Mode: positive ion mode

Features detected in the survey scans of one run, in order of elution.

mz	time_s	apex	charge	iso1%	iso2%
649.646	1066	3.7e1	-	-	-
565.553	1066	3.5e1	-	-	-
653.675	1066	2.8e1	-	-	-
629.575	1066	2.5e1	-	-	-
596.616	1067	4.1e1	-	-	-
534.504	1067	2.7e1	-	-	-
101.512	1069	3.4e1	-	-	-
192.982	1070	3.5e1	-	-	-
224.998	1070	3.3e1	-	-	-
592.651	1070	2.6e1	-	-	-
195.999	1070	2.3e1	-	-	-
124.963	1071	3.7e1	-	-	-
112.968	1071	3.7e1	-	-	-
353.832	1071	1.9e1	-	-	-
156.979	1071	3.2e1	-	-	-
328.896	1071	2.8e1	-	-	-
158.011	1072	2.2e1	-	-	-
313.822	1073	4.1e1	-	-	-
283.919	1073	3.1e1	-	-	-
429.748	1073	2.0e1	-	-	-
396.751	1073	1.9e1	-	-	-
511.716	1073	1.0e1	-	-	-
293.869	1074	3.5e1	-	-	-
410.775	1074	3.0e1	-	-	-
153.003	1074	2.5e1	-	-	-
434.713	1074	1.9e1	-	-	-
420.798	1075	4.3e1	-	-	-
199.992	1075	2.8e1	-	-	-
190.983	1075	5.1e0	-	-	-
163.997	1075	2.6e1	-	-	-
180.996	1075	2.1e1	-	-	-
127.974	1075	1.7e1	-	-	-
217.867	1075	1.4e1	-	-	-
102.017	1075	1.1e1	-	-	-
109.025	1076	1.8e1	-	-	-
103.961	1076	1.5e1	-	-	-
122.971	1076	1.1e1	-	-	-
156.976	1077	3.5e1	-	-	-
146.981	1077	3.3e1	-	-	-
121.967	1077	1.0e1	-	-	-
